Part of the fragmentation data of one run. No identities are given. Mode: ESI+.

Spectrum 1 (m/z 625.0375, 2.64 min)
622.0298, 1.00
623.0319, 0.26
540.0082, 0.14
477.9907, 0.06

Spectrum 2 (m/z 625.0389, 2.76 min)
622.0309, 1.00
623.0321, 0.26
540.0053, 0.14
477.9915, 0.06
558.0159, 0.04

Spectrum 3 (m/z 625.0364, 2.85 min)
622.0280, 1.00
623.0320, 0.28
540.0040, 0.14
477.9890, 0.06
558.0165, 0.04

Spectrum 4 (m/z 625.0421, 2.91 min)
622.0281, 1.00
623.0336, 0.25
540.0074, 0.15
477.9910, 0.06
393.9718, 0.04
558.0156, 0.04

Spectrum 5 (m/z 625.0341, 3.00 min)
622.0276, 1.00
623.0284, 0.24
540.0057, 0.11
477.9882, 0.06
558.0219, 0.04
393.9711, 0.04

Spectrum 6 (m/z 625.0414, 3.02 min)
622.0279, 1.00
623.0303, 0.26
540.0061, 0.15
477.9884, 0.05
558.0140, 0.05

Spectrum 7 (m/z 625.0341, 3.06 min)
622.0284, 1.00
623.0323, 0.28
540.0051, 0.12
477.9875, 0.06

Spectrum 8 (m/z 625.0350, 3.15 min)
622.0293, 1.00
623.0310, 0.30
540.0027, 0.15
477.9891, 0.08
558.0200, 0.04
475.9943, 0.04

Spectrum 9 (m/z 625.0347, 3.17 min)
622.0291, 1.00
623.0318, 0.26
540.0057, 0.15
477.9907, 0.06
558.0184, 0.04

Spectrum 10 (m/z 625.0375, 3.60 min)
622.0306, 1.00
623.0342, 0.26
540.0080, 0.12
477.9911, 0.05

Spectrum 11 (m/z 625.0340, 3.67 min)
622.0281, 1.00
623.0319, 0.27
540.0056, 0.16
477.9919, 0.07
558.0136, 0.06
541.0115, 0.05
475.9942, 0.04

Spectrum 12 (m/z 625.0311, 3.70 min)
622.0302, 1.00
623.0327, 0.28
540.0068, 0.16
477.9892, 0.05
393.9710, 0.04

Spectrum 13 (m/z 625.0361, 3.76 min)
622.0290, 1.00
623.0306, 0.25
540.0068, 0.14
477.9886, 0.05
558.0167, 0.04

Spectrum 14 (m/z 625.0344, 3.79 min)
622.0283, 1.00
623.0311, 0.24
540.0060, 0.15
558.0146, 0.06
477.9885, 0.05

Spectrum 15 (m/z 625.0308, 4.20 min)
622.0298, 1.00
623.0333, 0.27
540.0067, 0.16
477.9910, 0.06
558.0159, 0.04
393.9686, 0.04

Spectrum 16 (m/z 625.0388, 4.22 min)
622.0276, 1.00
623.0318, 0.24
540.0050, 0.12

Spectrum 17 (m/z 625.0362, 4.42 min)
622.0288, 1.00
623.0328, 0.24
540.0056, 0.16
477.9880, 0.06
558.0168, 0.05

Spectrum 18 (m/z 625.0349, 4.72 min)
622.0313, 1.00
623.0341, 0.27
540.0078, 0.14
477.9897, 0.07
558.0189, 0.05

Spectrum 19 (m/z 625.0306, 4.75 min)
622.0291, 1.00
623.0309, 0.24
540.0054, 0.13
477.9890, 0.05
558.0150, 0.04

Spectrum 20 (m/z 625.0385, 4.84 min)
622.0284, 1.00
623.0305, 0.28
540.0047, 0.14
477.9896, 0.04
558.0176, 0.04

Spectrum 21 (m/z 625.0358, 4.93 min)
622.0295, 1.00
623.0313, 0.24
540.0070, 0.11
477.9907, 0.05

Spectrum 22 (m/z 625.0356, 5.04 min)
622.0302, 1.00
623.0316, 0.26
540.0079, 0.10
477.9931, 0.05

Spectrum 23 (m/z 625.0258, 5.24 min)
622.0294, 1.00
623.0329, 0.23
540.0074, 0.13
477.9884, 0.06

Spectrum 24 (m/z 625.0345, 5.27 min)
622.0287, 1.00
623.0307, 0.28
540.0066, 0.14
477.9904, 0.07
558.0195, 0.05

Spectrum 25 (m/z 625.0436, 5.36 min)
622.0275, 1.00
623.0316, 0.29
540.0050, 0.16
477.9918, 0.06
558.0189, 0.04
541.0126, 0.04

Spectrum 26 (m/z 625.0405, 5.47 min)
622.0294, 1.00
623.0334, 0.24
540.0073, 0.16
558.0148, 0.04
477.9878, 0.04

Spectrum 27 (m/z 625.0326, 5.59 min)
622.0284, 1.00
623.0321, 0.25
540.0051, 0.13
477.9868, 0.05

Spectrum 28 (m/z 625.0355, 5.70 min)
622.0284, 1.00
623.0305, 0.26
540.0056, 0.14
477.9893, 0.04

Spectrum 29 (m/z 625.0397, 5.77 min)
622.0745, 1.00
622.0024, 0.41
621.9460, 0.38
623.0764, 0.23
540.0390, 0.18
622.9573, 0.12
558.0481, 0.07
539.9429, 0.06
478.0092, 0.05
393.9947, 0.05

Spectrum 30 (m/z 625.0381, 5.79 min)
622.0294, 1.00
623.0312, 0.29
540.0065, 0.14
477.9890, 0.07

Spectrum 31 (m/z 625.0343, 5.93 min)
622.0268, 1.00
623.0305, 0.28
540.0052, 0.12

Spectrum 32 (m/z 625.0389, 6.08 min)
622.0309, 1.00
623.0334, 0.23
540.0074, 0.14
477.9880, 0.06
558.0154, 0.05

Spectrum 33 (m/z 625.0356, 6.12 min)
622.0331, 1.00
623.0372, 0.25
540.0068, 0.12
558.0173, 0.06
477.9947, 0.05
393.9711, 0.05

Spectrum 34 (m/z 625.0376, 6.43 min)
622.0286, 1.00
623.0297, 0.24
540.0084, 0.17
477.9890, 0.06
558.0139, 0.06

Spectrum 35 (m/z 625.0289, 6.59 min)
622.0290, 1.00
623.0314, 0.24
540.0079, 0.17
477.9871, 0.08
393.9717, 0.05
455.9877, 0.04
558.0148, 0.04

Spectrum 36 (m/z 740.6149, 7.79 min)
184.0732, 1.00
185.0767, 0.22
186.0779, 0.14
369.3514, 0.07
125.0019, 0.05
601.5187, 0.04

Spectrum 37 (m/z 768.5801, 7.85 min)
184.0709, 1.00
186.0751, 0.14
185.0731, 0.10
146.9791, 0.07
114.0967, 0.05
478.3343, 0.05
141.0547, 0.05
125.0062, 0.05
569.2922, 0.04

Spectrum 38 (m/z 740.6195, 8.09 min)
184.0714, 1.00
185.0770, 0.32
186.0770, 0.19
86.0934, 0.06
308.2938, 0.05

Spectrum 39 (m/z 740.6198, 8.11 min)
184.0728, 1.00
185.0736, 0.32
186.0782, 0.25
369.3388, 0.07
179.1688, 0.04
601.5353, 0.04
127.0019, 0.04
601.5069, 0.04

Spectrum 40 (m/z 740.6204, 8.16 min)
184.0734, 1.00
185.0735, 0.23
186.0757, 0.10
86.0976, 0.08
601.5085, 0.05
287.2745, 0.05
370.3480, 0.04

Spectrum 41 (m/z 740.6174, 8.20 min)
184.0728, 1.00
185.0750, 0.26
186.0764, 0.17
601.5189, 0.07
264.2697, 0.05
187.0802, 0.05
370.3580, 0.05
175.1447, 0.04

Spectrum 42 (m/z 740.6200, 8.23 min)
184.0723, 1.00
185.0756, 0.29
186.0810, 0.15
601.5186, 0.07
247.2420, 0.04
736.5848, 0.04

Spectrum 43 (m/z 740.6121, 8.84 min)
184.0724, 1.00
185.0779, 0.62
186.0762, 0.28
187.0743, 0.09
737.5823, 0.07
369.3642, 0.06
189.1163, 0.06
91.9088, 0.06
370.3412, 0.05

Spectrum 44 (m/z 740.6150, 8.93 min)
184.0731, 1.00
185.0779, 0.52
186.0781, 0.16
159.1196, 0.06
161.1322, 0.06
381.3052, 0.06
737.5812, 0.06
133.0982, 0.05
184.0356, 0.05
662.5831, 0.05
147.1130, 0.05
261.2607, 0.05

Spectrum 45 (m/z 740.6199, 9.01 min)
184.0726, 1.00
185.0753, 0.39
186.0782, 0.24
184.0467, 0.08
147.1164, 0.07
233.2207, 0.06
552.4924, 0.06
104.1082, 0.05
369.3557, 0.05
149.1292, 0.05
184.0144, 0.04
662.5490, 0.04
599.4603, 0.04
722.6253, 0.04

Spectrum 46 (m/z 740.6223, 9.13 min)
184.0721, 1.00
185.0737, 0.48
186.0769, 0.24
294.2340, 0.10
189.1618, 0.09
369.3597, 0.08
184.0477, 0.07
86.0928, 0.07
186.0580, 0.07
603.5403, 0.07
195.0986, 0.07
100.1146, 0.07
87.1001, 0.07
185.0470, 0.07
552.5074, 0.05

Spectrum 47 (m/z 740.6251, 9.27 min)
184.0732, 1.00
185.0742, 0.23
186.0781, 0.16
187.0807, 0.10
201.1646, 0.07
369.3459, 0.06
602.7302, 0.06
125.1382, 0.05
219.2287, 0.05
83.0874, 0.05
150.1317, 0.05
185.0257, 0.05
319.2025, 0.05
264.2667, 0.05

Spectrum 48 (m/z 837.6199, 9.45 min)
184.0732, 1.00
267.9989, 0.14
651.5325, 0.10
207.9950, 0.08
283.9991, 0.08
652.5392, 0.07
575.5153, 0.07
129.0663, 0.07
124.9957, 0.07
654.5613, 0.07
837.6213, 0.06
551.5237, 0.06
239.2422, 0.05
652.5866, 0.05
185.0670, 0.05
833.5957, 0.05
551.4809, 0.05
146.9825, 0.04
835.6082, 0.04
353.2377, 0.04
106.0770, 0.04

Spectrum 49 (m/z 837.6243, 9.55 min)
184.0723, 1.00
283.9954, 0.35
651.5336, 0.17
552.5126, 0.08
652.5282, 0.07
322.0128, 0.07
131.0828, 0.07
185.0729, 0.05
267.9977, 0.05
207.9940, 0.05
194.0218, 0.05
104.1040, 0.04
146.9814, 0.04
653.5570, 0.04

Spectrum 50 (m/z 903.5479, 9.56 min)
284.0007, 1.00
184.0728, 0.59
268.0080, 0.26
325.0042, 0.16
322.0208, 0.13
628.5502, 0.12
265.9938, 0.11
303.9760, 0.10
506.3654, 0.10
603.5552, 0.09
584.2462, 0.09
882.4786, 0.08
269.0057, 0.08
282.0026, 0.08
305.9806, 0.08
591.2851, 0.08
605.5485, 0.07
284.9937, 0.07
590.2985, 0.07
606.2664, 0.07
125.0955, 0.07
603.5194, 0.07

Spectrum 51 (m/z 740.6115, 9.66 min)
184.0727, 1.00
186.0789, 0.33
185.0773, 0.25
125.0015, 0.09
184.0406, 0.06
123.1096, 0.06
127.0066, 0.05
193.1942, 0.05
210.1972, 0.05
599.4882, 0.05
369.3480, 0.04
119.0833, 0.04
164.0091, 0.04

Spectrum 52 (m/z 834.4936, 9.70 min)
184.0718, 1.00
283.9955, 0.52
551.4973, 0.21
322.0135, 0.17
284.9984, 0.16
185.0769, 0.12
281.9823, 0.12
832.5885, 0.12
146.9833, 0.11
773.5089, 0.11
267.9988, 0.11
207.9910, 0.08
651.5205, 0.08
652.5399, 0.08
551.4467, 0.07
275.9717, 0.06
649.5178, 0.06
777.5304, 0.06
269.0052, 0.06
239.2360, 0.06
578.2474, 0.06
552.4993, 0.05

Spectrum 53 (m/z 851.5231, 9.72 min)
283.9987, 1.00
268.0025, 0.66
322.0149, 0.27
551.5040, 0.27
281.9943, 0.19
285.0011, 0.19
552.5117, 0.13
184.0688, 0.12
523.2213, 0.10
262.9402, 0.09
266.9941, 0.09
102.0916, 0.08
504.3477, 0.08
269.0026, 0.08
300.1722, 0.08
321.2459, 0.07
270.0173, 0.06
354.0060, 0.06
285.9922, 0.06
323.0143, 0.06
151.1350, 0.06
104.1080, 0.05

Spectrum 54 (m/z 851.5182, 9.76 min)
283.9998, 1.00
268.0044, 0.63
551.5009, 0.44
284.9983, 0.15
552.5111, 0.15
322.0128, 0.11
265.9987, 0.10
323.0178, 0.09
123.1162, 0.08
269.0067, 0.08
239.2324, 0.07
240.2497, 0.07
184.0757, 0.06
282.0114, 0.06
520.2086, 0.06
286.0137, 0.06
305.9763, 0.05
321.9815, 0.05
249.9554, 0.05
578.2539, 0.05
237.2116, 0.05
299.1657, 0.05

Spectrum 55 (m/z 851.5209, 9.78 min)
283.9983, 1.00
268.0047, 0.54
551.4953, 0.34
322.0115, 0.25
285.0005, 0.20
552.5101, 0.18
265.9863, 0.12
323.0147, 0.11
184.0719, 0.09
239.2364, 0.08
269.0099, 0.08
578.2511, 0.07
305.9890, 0.07
303.9783, 0.07
282.9861, 0.06
281.9958, 0.06
287.0142, 0.05
109.0988, 0.05
263.9936, 0.05
250.0120, 0.05
355.0767, 0.05
835.4592, 0.05

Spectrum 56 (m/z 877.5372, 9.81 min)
283.9969, 1.00
577.5171, 0.34
268.0019, 0.33
282.0001, 0.16
281.9711, 0.13
326.0025, 0.13
324.9990, 0.12
551.5046, 0.12
322.0170, 0.12
284.9986, 0.11
599.5118, 0.11
578.5144, 0.10
184.0744, 0.08
506.2288, 0.08
265.9925, 0.08
478.3383, 0.07
579.5314, 0.07
305.9798, 0.07
427.2507, 0.06
323.0086, 0.06
587.2494, 0.06
600.5081, 0.06

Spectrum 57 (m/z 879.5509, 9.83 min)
283.9999, 1.00
268.0036, 0.43
284.9968, 0.41
305.9833, 0.25
577.5278, 0.21
322.0143, 0.16
268.9978, 0.14
578.5361, 0.12
281.9900, 0.11
551.5063, 0.11
286.0038, 0.10
579.5164, 0.10
325.0026, 0.10
184.0751, 0.09
281.9714, 0.08
104.1061, 0.08
590.2786, 0.07
599.5030, 0.07
279.9847, 0.06
580.5205, 0.06
266.9687, 0.06
326.0043, 0.06

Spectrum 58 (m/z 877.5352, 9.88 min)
283.9979, 1.00
268.0044, 0.59
577.5253, 0.20
284.9997, 0.14
286.0060, 0.12
578.5238, 0.12
322.0090, 0.11
563.2531, 0.09
269.0064, 0.09
305.9814, 0.08
184.0705, 0.08
325.0072, 0.08
551.5231, 0.07
292.1296, 0.06
322.9848, 0.06
247.2390, 0.06
102.0913, 0.06
282.9864, 0.06
237.2323, 0.06
133.1030, 0.06
328.0073, 0.06
758.5675, 0.06

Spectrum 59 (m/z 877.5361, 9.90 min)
284.0010, 1.00
268.0050, 0.56
325.0001, 0.22
184.0732, 0.16
282.0023, 0.15
577.5156, 0.15
578.5383, 0.12
284.9927, 0.11
303.9883, 0.10
305.9760, 0.10
578.2681, 0.08
322.0213, 0.08
580.5406, 0.07
269.0120, 0.07
265.9956, 0.07
551.1394, 0.07
325.9948, 0.06
551.4823, 0.06
285.9667, 0.06
376.1169, 0.06
104.1052, 0.06
435.1882, 0.06

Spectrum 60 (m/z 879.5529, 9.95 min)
283.9981, 1.00
268.0022, 0.48
322.0124, 0.20
305.9814, 0.14
269.0017, 0.14
577.5211, 0.13
284.9971, 0.12
239.2367, 0.07
265.9978, 0.07
293.9796, 0.07
184.0779, 0.07
281.9986, 0.06
324.9998, 0.06
281.9707, 0.06
552.5208, 0.05
578.2631, 0.05
507.2329, 0.05
280.9508, 0.04
323.0272, 0.04
562.2716, 0.04
734.5455, 0.04

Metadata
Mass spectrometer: maXis
Method: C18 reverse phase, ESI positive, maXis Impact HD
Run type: blank
Data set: Antibiotic Mice All Tissue
